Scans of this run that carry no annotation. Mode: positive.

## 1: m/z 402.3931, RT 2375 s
118.0416 (100), 210.0235 (12), 224.1637 (12), 276.3080 (12), 283.2619 (78), 291.1497 (21), 305.1645 (65), 346.2047 (12), 390.0737 (12)

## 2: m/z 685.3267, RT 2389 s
341.0056 (11), 342.0478 (9), 355.1366 (18), 356.1296 (11), 395.4718 (5), 429.1567 (55), 430.0853 (100), 479.5684 (4), 565.6855 (6), 622.3382 (5), 625.3044 (6), 642.5260 (5), 666.6684 (5), 667.7267 (8)

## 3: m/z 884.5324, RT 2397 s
624.6028 (6), 697.5642 (14), 698.5922 (16), 699.5397 (100), 786.6385 (6), 797.6151 (10), 866.5143 (5)

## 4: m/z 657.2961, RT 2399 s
186.1250 (6), 204.2501 (8), 274.1277 (17), 292.1956 (28), 311.1634 (5), 427.3180 (4), 572.2982 (5), 611.5871 (5), 612.4822 (6), 622.3256 (63), 639.5891 (41), 640.3512 (100), 642.1105 (7)

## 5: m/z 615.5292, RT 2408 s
327.1293 (19), 349.3091 (23), 358.0678 (29), 360.2089 (29), 447.4607 (20), 493.1910 (26), 500.4961 (15), 530.5497 (37), 541.0342 (27), 551.8192 (16), 555.3951 (27), 570.2262 (53), 597.7444 (100), 598.5913 (54)

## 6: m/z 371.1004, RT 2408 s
116.9679 (24), 195.0358 (100), 268.9494 (8), 285.0092 (12), 310.9965 (6), 339.3254 (33), 340.3288 (11), 355.0701 (6)

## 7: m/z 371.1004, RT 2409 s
128.9908 (6), 147.0279 (6), 194.9973 (4), 241.2138 (6), 259.1920 (23), 329.0212 (23), 339.3217 (23), 340.3690 (10), 353.1213 (6), 355.0681 (100)

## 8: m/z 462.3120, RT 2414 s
179.0948 (6), 206.9690 (11), 220.0334 (30), 236.2229 (8), 254.1730 (35), 256.2231 (100), 444.2695 (45), 445.2310 (8)

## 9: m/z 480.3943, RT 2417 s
434.3295 (18), 435.3047 (100), 480.3873 (21)

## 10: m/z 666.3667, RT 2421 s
271.2056 (8), 279.1139 (9), 335.1766 (10), 433.1535 (6), 453.1216 (8), 509.1847 (38), 565.2464 (12), 621.3096 (100)

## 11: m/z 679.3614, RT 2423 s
309.1484 (12), 353.1105 (23), 416.2241 (13), 515.0807 (25), 536.8926 (13), 586.7153 (13), 592.7394 (14), 594.0120 (18), 598.7146 (14), 619.7221 (27), 620.5544 (12), 621.5135 (29), 661.4444 (100), 662.5441 (75)

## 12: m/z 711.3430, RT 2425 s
227.1911 (7), 264.2839 (10), 530.5051 (7), 590.6462 (7), 612.6759 (5), 613.7611 (6), 617.2380 (6), 623.7139 (5), 649.1350 (6), 653.5507 (5), 666.6591 (22), 692.9471 (6), 694.1589 (100), 694.9419 (14)

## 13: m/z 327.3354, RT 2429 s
133.0789 (6), 175.0301 (6), 177.0808 (4), 251.0507 (100), 255.1852 (9), 263.1031 (8), 267.2205 (16), 268.7551 (6), 281.2264 (35), 283.2758 (8), 309.1956 (22), 310.2974 (9)

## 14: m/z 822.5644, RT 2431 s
184.0365 (13), 681.5708 (8), 763.5525 (7), 779.5529 (12), 804.6669 (100)

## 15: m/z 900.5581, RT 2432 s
641.5076 (34), 717.5508 (8), 813.4713 (5), 814.5024 (100), 815.4772 (33), 816.4213 (4), 883.6971 (7)

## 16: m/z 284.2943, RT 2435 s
248.2105 (58), 249.2051 (11), 266.2389 (100), 267.2188 (19)

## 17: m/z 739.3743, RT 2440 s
314.2638 (12), 364.2554 (31), 375.2393 (100), 409.1114 (12), 457.3745 (13), 597.5159 (65), 598.5294 (40), 641.4648 (12), 654.1228 (19), 680.1672 (21), 694.4741 (47), 703.5045 (11), 720.5815 (54), 721.5111 (46)

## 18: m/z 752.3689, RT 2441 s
184.0384 (90), 392.3164 (16), 449.4520 (9), 473.5513 (24), 610.6078 (100), 611.6088 (64), 653.6705 (49), 654.6390 (15), 689.6687 (15), 693.5936 (11), 709.4734 (13), 733.6794 (33), 734.5300 (31), 735.5345 (9)

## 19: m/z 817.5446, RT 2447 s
337.1906 (17), 433.2334 (82), 467.2830 (26), 485.3705 (17), 576.4368 (59), 578.5190 (15), 632.3997 (52), 645.5320 (22), 758.6569 (39), 785.4016 (19), 787.9532 (23), 799.4585 (100), 800.6576 (39), 809.0284 (57)

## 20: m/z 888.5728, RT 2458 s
455.4045 (16), 577.3987 (14), 606.4807 (20), 628.6460 (17), 801.5518 (100), 803.4689 (17), 814.4646 (84), 815.5013 (15), 826.4255 (15), 828.8647 (15), 829.6906 (51), 858.6448 (14), 870.7092 (73), 871.4517 (23)

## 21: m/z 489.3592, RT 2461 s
205.9942 (4), 208.0261 (7), 350.3383 (37), 388.3065 (9), 406.3067 (24), 471.3476 (64), 472.3512 (100), 473.4221 (15)

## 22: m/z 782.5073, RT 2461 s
184.0729 (27), 219.1739 (100), 260.1639 (49), 303.1696 (20), 346.1754 (30)

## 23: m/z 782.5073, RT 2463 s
260.0912 (32), 303.1342 (10), 346.0660 (32), 564.3085 (100), 641.6050 (14), 723.5621 (7), 764.5614 (5)

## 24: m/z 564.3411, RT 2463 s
219.1739 (100), 260.1639 (32), 346.1754 (26)

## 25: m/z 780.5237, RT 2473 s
184.0459 (14), 639.4368 (100), 640.1217 (17), 682.6333 (13), 693.4287 (25), 706.5026 (10), 719.5264 (17), 720.3552 (17), 721.4679 (14), 737.6113 (17), 744.5444 (17), 745.5355 (11), 762.5135 (49), 763.4927 (10)

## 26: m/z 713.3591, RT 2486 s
300.1940 (22), 334.9584 (22), 336.1917 (25), 366.1253 (20), 499.4479 (25), 559.5377 (20), 575.2905 (20), 589.8644 (58), 628.3578 (50), 650.1219 (100), 653.5491 (75), 655.5463 (24), 670.2186 (37), 695.5979 (65)

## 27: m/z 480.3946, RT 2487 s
434.2663 (17), 435.3618 (100), 463.3185 (4)

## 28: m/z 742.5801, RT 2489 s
601.5106 (100), 679.4651 (15), 697.4845 (9), 724.5115 (22), 725.4807 (4)

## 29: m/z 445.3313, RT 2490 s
139.1192 (8), 170.0783 (5), 206.0285 (17), 287.1661 (5), 307.2564 (14), 362.3333 (35), 428.2925 (100), 429.2462 (15)

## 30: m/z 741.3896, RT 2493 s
214.1001 (6), 437.2260 (9), 461.3194 (5), 599.5522 (31), 600.6008 (16), 642.6049 (5), 664.6299 (6), 678.3678 (63), 681.4552 (100), 682.4109 (14), 695.8917 (11), 722.6227 (18), 723.5752 (25), 724.5344 (8)

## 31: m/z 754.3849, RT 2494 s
184.0806 (39), 279.3373 (9), 312.3463 (9), 364.3215 (9), 479.3685 (12), 607.8832 (10), 655.6573 (100), 656.7416 (25), 695.2795 (47), 711.4834 (9), 727.3022 (9), 736.6162 (14), 737.6115 (14), 744.9800 (9)

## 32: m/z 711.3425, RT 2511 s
337.3832 (6), 692.7870 (6), 694.2637 (100)

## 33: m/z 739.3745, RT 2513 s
375.3440 (19), 376.3007 (10), 597.6362 (18), 598.6060 (13), 615.5700 (14), 618.7795 (12), 638.7678 (10), 641.0282 (11), 654.4813 (21), 680.5518 (100), 693.2739 (25), 694.2961 (45), 720.4966 (30), 721.8893 (25)

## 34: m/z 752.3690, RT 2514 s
183.9892 (96), 359.1649 (30), 496.3775 (41), 497.4291 (54), 519.3632 (23), 610.5164 (22), 611.5049 (45), 653.6090 (100), 654.6639 (63), 692.2063 (36), 707.6277 (22), 709.7445 (38), 733.5804 (71), 734.6643 (68)

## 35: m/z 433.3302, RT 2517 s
85.1160 (14), 127.0825 (36), 141.0871 (48), 149.0553 (9), 208.9163 (7), 275.1043 (100), 289.0726 (88), 293.2355 (13), 307.2349 (21), 318.9870 (10), 320.9406 (60), 322.8775 (50), 416.3189 (5)

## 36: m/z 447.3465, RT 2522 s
99.1179 (6), 141.1017 (32), 166.9498 (6), 192.1859 (7), 208.0561 (13), 289.2013 (53), 307.2318 (41), 341.2077 (4), 364.2142 (35), 387.0781 (5), 429.3361 (12), 430.3454 (70), 431.3449 (12), 447.3516 (100)

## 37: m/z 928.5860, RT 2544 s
286.9897 (100), 287.9930 (16), 305.0002 (4), 623.5018 (18)

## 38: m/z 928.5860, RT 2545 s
286.9005 (58), 287.9122 (7), 623.5286 (100), 664.4929 (5), 883.5735 (4)

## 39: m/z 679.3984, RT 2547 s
341.0031 (15), 419.1988 (13), 428.9222 (16), 435.2835 (27), 525.5604 (12), 566.1815 (13), 597.0758 (12), 607.4156 (10), 619.6414 (22), 620.5880 (12), 637.2011 (13), 643.0333 (37), 661.4330 (100), 662.3926 (13)

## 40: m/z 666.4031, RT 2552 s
223.0515 (4), 227.1998 (7), 271.2051 (8), 279.1141 (9), 335.1769 (12), 433.1536 (5), 453.1215 (8), 509.1847 (40), 565.2466 (14), 621.3095 (100)

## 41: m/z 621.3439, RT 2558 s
173.0586 (2), 224.9852 (8), 229.0685 (4), 239.1251 (3), 281.1192 (2), 337.1907 (7), 351.2300 (2), 415.1523 (37), 433.1895 (5), 509.1991 (4), 565.2780 (17), 621.3464 (100)

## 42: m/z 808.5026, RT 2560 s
184.0731 (100), 313.2737 (4), 590.3191 (12), 623.5038 (10)

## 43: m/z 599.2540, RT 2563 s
313.2927 (10), 315.3481 (11), 345.2082 (17), 353.7990 (10), 449.2631 (12), 463.5276 (22), 468.4684 (10), 522.4841 (9), 535.6405 (100), 543.4802 (18), 553.5018 (21), 563.6906 (14), 581.3656 (27), 582.2702 (58)

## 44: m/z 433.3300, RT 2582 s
98.9841 (100), 149.0231 (33), 208.9525 (12), 210.9496 (13)

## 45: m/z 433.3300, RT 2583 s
98.9934 (10), 127.0166 (20), 141.1353 (25), 148.9245 (22), 208.9022 (8), 210.8919 (8), 275.0726 (69), 289.0656 (63), 293.1904 (10), 307.1739 (13), 318.8831 (13), 320.8598 (100), 322.8633 (73), 416.2881 (9)

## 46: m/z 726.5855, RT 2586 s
264.2864 (8), 335.3579 (16), 470.3648 (6), 498.3688 (9), 546.4520 (51), 547.0876 (6), 564.6016 (11), 585.5978 (86), 628.4724 (52), 629.6084 (9), 694.6420 (7), 708.6021 (63), 709.3269 (14), 726.5806 (100)

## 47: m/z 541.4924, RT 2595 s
201.0562 (31), 253.0503 (15), 341.3118 (9), 444.0091 (10), 460.4081 (10), 477.2018 (17), 481.3208 (17), 496.0861 (16), 499.3300 (24), 505.3311 (23), 506.4855 (12), 508.3292 (16), 523.4304 (100), 524.2612 (46)

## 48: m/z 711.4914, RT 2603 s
211.0558 (22), 263.2800 (64), 285.2029 (41), 417.4288 (52), 431.1792 (72), 454.4336 (20), 530.7085 (100), 531.6407 (56), 547.4343 (83), 548.6107 (44), 557.4591 (9), 600.2506 (56), 693.7448 (54), 702.2535 (28)

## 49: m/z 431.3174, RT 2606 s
170.0688 (13), 205.9720 (21), 226.2377 (5), 318.8285 (18), 320.8713 (41), 342.9962 (7), 348.1946 (45), 349.2633 (5), 414.2750 (100), 415.3544 (11)

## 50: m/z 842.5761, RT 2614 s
184.0727 (18), 506.3949 (5), 514.5126 (5), 524.4692 (8), 622.4591 (100), 662.5485 (20), 744.6565 (5), 806.7267 (20), 824.6597 (44), 842.5826 (24)

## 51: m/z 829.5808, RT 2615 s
184.0457 (25), 203.0572 (6), 219.2235 (100), 389.1938 (5), 469.4702 (9), 643.5529 (8), 769.4790 (11), 771.5502 (6), 786.6344 (37), 811.7438 (9), 819.0861 (7)

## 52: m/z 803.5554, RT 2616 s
203.1540 (7), 219.1136 (83), 220.0619 (57), 221.1534 (11), 617.3445 (6), 618.6548 (6), 662.6589 (4), 674.3745 (5), 729.7229 (4), 730.5736 (14), 760.4469 (5), 786.3278 (100), 787.1383 (6)

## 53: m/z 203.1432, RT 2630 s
103.0704 (9), 119.0721 (14), 129.0871 (13), 143.1781 (39), 144.9330 (32), 147.0251 (6), 159.1712 (26), 161.1882 (73), 175.1878 (25), 185.1870 (100), 188.1891 (24)

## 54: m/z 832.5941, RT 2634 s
184.0600 (38), 219.1655 (100), 220.0769 (72), 221.2733 (27), 222.2005 (12), 505.7570 (11), 599.6891 (9), 647.5168 (77), 702.5083 (10), 734.5973 (27), 745.6433 (25), 773.4891 (13), 787.5586 (11), 814.5577 (45)

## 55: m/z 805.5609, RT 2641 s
184.1177 (8), 241.2042 (5), 370.1709 (41), 535.6281 (4), 588.3723 (100), 787.6198 (44), 788.4839 (4), 796.4877 (4)

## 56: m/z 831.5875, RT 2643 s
184.0746 (29), 205.1008 (4), 208.0730 (9), 561.5310 (7), 624.5447 (27), 646.5768 (100), 686.3621 (12), 733.4727 (48), 735.5352 (5), 744.1067 (9), 813.4181 (6)

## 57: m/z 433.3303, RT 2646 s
98.9841 (100), 149.0230 (8), 208.9525 (11), 210.9496 (17)

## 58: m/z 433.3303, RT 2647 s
148.9684 (11), 207.1050 (11), 208.7866 (15), 231.9490 (20), 289.1573 (16), 307.1092 (13), 323.0230 (100), 324.1091 (27), 345.0234 (13), 350.1752 (30), 377.2488 (7), 397.4762 (10), 415.9295 (38)

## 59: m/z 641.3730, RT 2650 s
195.0447 (45), 341.4075 (29), 365.3619 (100), 366.1433 (14), 383.3110 (41), 506.7032 (12), 562.4171 (12), 569.6592 (12), 578.5201 (28), 583.2861 (13), 585.5452 (14), 596.4495 (14), 623.5135 (48), 624.4955 (53)

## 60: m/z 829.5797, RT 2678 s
184.0605 (30), 185.1116 (11), 219.1203 (100), 485.4117 (14), 517.4702 (14), 645.4781 (10), 670.5173 (13), 688.5557 (12), 689.6146 (19), 741.2913 (16), 742.6077 (94), 769.4536 (9), 770.5912 (12), 811.8042 (44)

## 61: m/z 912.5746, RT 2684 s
509.1080 (22), 550.6741 (20), 553.0510 (24), 630.0487 (20), 652.5424 (27), 726.9271 (29), 727.6688 (100), 771.6222 (32), 825.2961 (24), 849.6006 (41), 854.4294 (33), 893.7115 (33), 894.5817 (24), 895.5741 (85)

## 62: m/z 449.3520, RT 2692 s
86.1221 (6), 141.1151 (62), 142.1588 (56), 148.9894 (5), 287.3435 (5), 289.1723 (32), 290.1735 (95), 291.1626 (100), 308.1873 (27), 309.2594 (35), 431.3588 (8)

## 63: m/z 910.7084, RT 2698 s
283.0540 (6), 284.0500 (5), 285.0882 (7), 628.5706 (5), 648.6320 (26), 649.6461 (17), 650.6191 (45), 725.6057 (100), 726.6304 (4), 892.7130 (5)

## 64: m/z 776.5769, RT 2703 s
184.0267 (66), 419.4981 (4), 528.4363 (5), 575.7555 (4), 596.7809 (5), 631.1087 (12), 634.1863 (7), 758.7500 (100)

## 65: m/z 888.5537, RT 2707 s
264.1432 (11), 546.6674 (12), 548.7706 (9), 600.5364 (13), 604.7439 (14), 606.2704 (19), 625.6210 (17), 626.6705 (80), 627.5299 (10), 628.6179 (100), 630.6083 (10), 699.6157 (11), 870.5681 (23), 873.8423 (10)

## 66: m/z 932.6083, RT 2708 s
625.5955 (17), 626.5669 (38), 627.5490 (100), 887.6794 (4)

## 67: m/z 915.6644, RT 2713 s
265.9899 (22), 443.2611 (8), 469.4170 (100), 573.4537 (11), 575.5580 (5), 631.6000 (11), 673.8776 (9), 721.5461 (9), 753.1208 (7), 803.1263 (6), 821.5905 (14), 822.8829 (5), 871.5278 (8), 897.4435 (84)

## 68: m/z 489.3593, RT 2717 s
206.0414 (5), 208.0578 (9), 388.3383 (7), 406.3255 (25), 407.3607 (5), 471.4013 (58), 472.3748 (100), 473.4702 (28)

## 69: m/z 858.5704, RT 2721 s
95.0844 (4), 109.1013 (5), 110.0211 (6), 120.9660 (25), 184.0729 (31), 207.9975 (100), 208.0710 (5), 209.0026 (11), 651.5280 (12), 672.5014 (6), 673.5095 (41), 775.2761 (15), 803.2972 (5), 841.3271 (13)

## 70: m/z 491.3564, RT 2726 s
208.0251 (5), 210.0570 (8), 350.3620 (36), 408.4100 (27), 419.2107 (4), 473.4558 (53), 474.3779 (100)

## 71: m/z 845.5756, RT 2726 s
107.0491 (16), 120.9659 (27), 124.0363 (10), 163.1112 (13), 219.1738 (100), 222.0132 (47), 364.1863 (7), 470.2280 (8)

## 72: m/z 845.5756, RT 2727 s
221.9485 (69), 576.2995 (21), 624.4636 (49), 645.4688 (27), 646.5596 (100), 647.5871 (23), 650.5753 (9), 673.5603 (18), 743.5428 (61), 744.4827 (56), 789.4032 (15), 827.4900 (25), 828.8224 (59)

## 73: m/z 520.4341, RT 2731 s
108.1275 (29), 178.9650 (35), 240.2149 (21), 250.2808 (60), 457.2253 (63), 460.2460 (26), 461.0089 (31), 467.4410 (29), 475.4967 (53), 482.3528 (27), 491.9034 (56), 502.5036 (100), 503.3831 (32), 504.1575 (40)

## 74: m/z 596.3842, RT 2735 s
383.1400 (13), 439.2029 (100), 495.2650 (47), 551.3279 (8)

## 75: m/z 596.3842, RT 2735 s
258.0234 (10), 340.2122 (6), 551.4653 (100), 578.5898 (8), 586.6452 (20)

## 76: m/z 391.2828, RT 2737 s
148.9698 (87), 166.9569 (11), 195.1489 (5), 235.1881 (8), 261.1010 (50), 279.0839 (100), 373.2132 (12), 374.2467 (5)

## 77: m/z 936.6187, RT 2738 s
328.2785 (15), 596.2445 (16), 608.5498 (15), 617.4019 (19), 629.4885 (20), 649.3567 (20), 670.4002 (20), 696.5276 (20), 759.1031 (14), 790.5956 (20), 816.5389 (70), 849.4722 (20), 918.4753 (100), 919.5518 (34)

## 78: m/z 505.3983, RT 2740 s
116.1549 (12), 227.1127 (11), 272.2246 (10), 297.1351 (15), 350.2930 (15), 375.1554 (25), 421.4928 (24), 432.2454 (11), 447.1406 (9), 460.2866 (69), 461.4775 (11), 463.3161 (10), 487.4140 (100), 488.3470 (13)

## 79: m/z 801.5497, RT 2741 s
311.1874 (8), 399.3148 (17), 461.3210 (12), 500.2071 (12), 573.4014 (10), 639.4868 (15), 659.7303 (23), 703.5845 (25), 739.7059 (16), 742.4961 (17), 758.4006 (24), 775.3094 (8), 783.6848 (100), 784.3315 (9)

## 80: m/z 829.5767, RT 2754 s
146.9813 (8), 178.9713 (18), 184.0730 (100), 185.0762 (14), 219.1740 (67), 547.9376 (5), 586.7334 (5), 624.4891 (9), 646.4822 (19), 673.5142 (11), 688.5004 (33), 706.5087 (5), 742.4474 (55), 786.4684 (8)

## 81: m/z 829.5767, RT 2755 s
383.4232 (15), 432.3448 (11), 465.4597 (22), 567.4987 (11), 600.8134 (16), 624.6024 (9), 646.6089 (23), 688.6438 (32), 706.5897 (7), 742.5370 (88), 743.6981 (14), 770.6178 (100), 791.6183 (13), 811.6504 (11)

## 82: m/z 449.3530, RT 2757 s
85.0926 (13), 99.1181 (12), 141.0433 (50), 142.1707 (40), 143.1291 (9), 289.1252 (33), 290.1343 (100), 291.1301 (97), 307.2581 (8), 308.1468 (15), 309.1259 (25), 413.3394 (5), 431.4030 (19), 432.5087 (6)

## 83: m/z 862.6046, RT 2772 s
606.6215 (8), 675.4567 (7), 677.0460 (43), 677.6494 (100), 679.3983 (11), 705.4604 (6), 721.4702 (17), 764.6104 (25), 771.5938 (7), 775.5138 (27), 777.6743 (42), 803.4580 (13), 804.5660 (11), 844.6761 (23)

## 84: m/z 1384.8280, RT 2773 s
498.3969 (46), 741.3708 (42), 903.6329 (39), 1063.4653 (100), 1075.9993 (52), 1078.4435 (39), 1115.7300 (31), 1140.4518 (18), 1298.7996 (77), 1312.0529 (38), 1354.9670 (74), 1366.6816 (94)

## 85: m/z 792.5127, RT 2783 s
311.1694 (27), 372.3907 (36), 385.3636 (65), 464.2135 (25), 496.1840 (25), 510.2723 (83), 519.4648 (31), 651.7249 (78), 686.7802 (31), 705.4500 (20), 733.4735 (95), 762.3567 (35), 774.4960 (100), 776.3713 (33)

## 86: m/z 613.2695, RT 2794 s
239.1603 (45), 327.3690 (4), 339.9816 (17), 595.6050 (17), 596.2563 (100)

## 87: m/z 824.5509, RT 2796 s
183.9813 (74), 218.1243 (11), 338.1493 (7), 398.4711 (6), 437.4706 (6), 455.2177 (7), 504.4742 (27), 524.4467 (13), 639.5039 (11), 681.7048 (6), 726.7112 (7), 736.6171 (8), 765.6294 (18), 806.6964 (100)

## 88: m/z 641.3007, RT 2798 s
232.2305 (19), 283.2861 (34), 365.3394 (24), 447.3490 (39), 477.1437 (22), 482.4715 (26), 513.3712 (21), 543.4973 (51), 578.5038 (94), 583.1865 (28), 595.6929 (100), 612.6317 (29), 623.9255 (38), 624.5456 (53)

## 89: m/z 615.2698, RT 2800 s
239.1854 (20), 240.2150 (10), 241.2710 (6), 342.0720 (11), 598.1643 (100)

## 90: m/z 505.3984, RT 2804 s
151.0251 (7), 168.0142 (11), 192.1713 (6), 203.2508 (12), 317.2417 (12), 341.1248 (8), 366.1939 (8), 384.3568 (11), 391.1047 (9), 422.2085 (7), 443.3620 (9), 460.3222 (28), 473.3175 (30), 487.5710 (100)

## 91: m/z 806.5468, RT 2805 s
183.9999 (100), 184.9991 (18), 186.0344 (9), 588.4012 (7), 621.5669 (12), 665.5895 (22), 726.6284 (4), 763.6079 (6), 788.6187 (15)

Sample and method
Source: Mus musculus
MS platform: LTQ Orbitrap Velos
Run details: extract: MPLEx chloroform/methanol, lipid phase; treatment: wild-type West Nile virus; time: 2 days; method: LC-MS/MS lipidomics, positive mode, C18 150 mm; strain: C57BL/6J; material: brain cortex
Dataset: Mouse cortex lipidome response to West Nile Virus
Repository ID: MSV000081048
